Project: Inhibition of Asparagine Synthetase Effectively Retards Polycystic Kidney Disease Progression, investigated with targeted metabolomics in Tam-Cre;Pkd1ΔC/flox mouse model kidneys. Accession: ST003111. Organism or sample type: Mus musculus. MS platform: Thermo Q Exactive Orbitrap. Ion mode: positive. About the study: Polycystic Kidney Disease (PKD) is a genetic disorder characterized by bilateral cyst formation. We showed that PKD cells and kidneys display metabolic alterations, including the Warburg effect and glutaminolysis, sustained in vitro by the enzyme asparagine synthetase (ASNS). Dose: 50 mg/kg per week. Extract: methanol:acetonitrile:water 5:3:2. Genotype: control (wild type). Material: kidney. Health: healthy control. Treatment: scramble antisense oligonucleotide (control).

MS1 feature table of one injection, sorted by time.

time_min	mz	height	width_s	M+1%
1.04	469.106	1.3e5	2	-
1.04	203.139	1.1e5	4	-
1.04	160.108	9.6e4	4	-
1.04	311.028	7.6e4	3	-
1.04	594.117	7.4e4	3	-
1.04	101.060	7.4e4	55	-
1.04	162.058	2.4e5	8	-
1.04	365.216	7.4e4	2	-
1.05	218.139	3.2e5	4	-
1.05	333.527	1.2e5	3	39
1.05	151.061	7.5e4	10	-
1.05	352.190	2.4e5	2	35
1.05	237.145	2.2e5	2	15
1.05	215.139	1.3e5	5	-
1.05	271.092	9.0e4	3	-
1.06	655.170	2.5e5	2	30
1.06	119.528	8.7e4	44	-
1.06	355.048	8.6e4	2	-
1.06	308.134	7.8e4	8	-
1.06	153.066	1.8e6	9	8
1.06	154.050	2.4e5	9	-
1.06	328.088	1.3e5	2	22
1.06	262.165	1.0e5	3	-
1.07	185.064	8.9e4	8	-
1.07	166.050	9.6e4	9	-
1.08	184.060	1.0e6	9	-
1.08	217.118	2.3e5	9	-
1.08	330.163	8.0e4	64	-
1.08	221.092	1.9e5	8	-
1.08	232.980	1.1e5	6	-
1.08	158.154	7.5e4	8	-
1.09	131.974	3.7e5	25	-
1.09	298.115	2.3e5	9	-
1.09	289.049	1.4e5	6	-
1.10	111.020	1.4e6	35	-
1.10	215.048	1.3e6	4	9
1.10	94.045	1.7e5	26	-
1.10	285.156	8.0e4	6	-
1.12	102.034	2.7e5	43	-
1.12	349.659	9.4e4	3	32
1.12	215.048	1.2e6	7	-
1.13	130.008	8.7e4	47	-
1.14	83.060	1.4e5	46	-
1.15	100.011	5.7e5	32	-
1.15	190.017	2.1e5	8	-
1.16	113.964	1.4e6	30	-
1.16	234.947	2.6e5	38	-
1.17	176.013	1.1e5	45	-
1.19	182.985	1.4e6	28	-
1.22	233.126	7.4e4	5	-
1.23	91.006	1.3e5	53	-
1.24	100.040	7.8e4	62	-
1.25	81.521	3.5e5	48	-
1.25	143.040	8.9e4	44	-
1.25	90.009	2.4e5	52	-
1.26	99.011	8.8e4	32	-
1.29	159.969	5.5e5	31	5
1.30	297.082	1.9e5	47	-
1.30	367.150	1.7e5	15	-
1.32	90.507	3.5e5	43	-
1.32	79.018	2.0e5	52	-
1.32	84.081	1.7e5	36	-
1.33	99.012	1.8e5	50	-
1.34	121.065	3.8e5	55	-
1.34	82.537	4.9e5	58	-
1.35	99.512	1.9e6	3	-
1.35	131.904	7.5e4	49	-
1.36	70.013	1.3e5	36	-
1.37	176.972	6.5e5	22	-
1.38	141.959	1.5e6	58	-
1.38	186.956	1.2e6	21	-
1.38	100.510	8.2e5	59	-
1.38	159.969	6.2e5	26	-
1.38	186.981	1.5e5	51	-
1.38	180.990	1.1e5	57	-
1.38	183.988	8.9e4	52	-
1.38	131.082	8.0e4	20	-
1.38	271.227	7.5e4	66	-
1.39	75.055	7.6e4	51	-
1.39	99.512	1.8e6	1	-
1.39	161.970	7.7e4	31	-
1.39	87.004	4.4e5	50	-
1.40	120.081	1.4e6	18	8
1.40	119.086	5.6e5	57	11
1.40	223.064	1.1e5	49	-
1.40	125.986	1.1e5	48	-
1.40	149.060	8.1e4	16	-
1.40	99.014	5.6e5	51	-
1.40	108.518	1.2e5	26	-
1.41	255.375	1.1e5	24	-
1.42	99.531	1.5e5	54	-
1.42	90.526	1.0e6	57	-
1.43	113.528	8.8e4	52	-
1.43	158.003	4.7e5	46	-
1.43	100.014	1.2e5	28	-
1.43	166.082	9.8e4	3	-
1.44	186.956	1.2e6	4	-
1.45	130.967	3.4e5	42	-
1.45	303.071	2.4e5	21	-
1.47	91.505	1.3e5	53	-
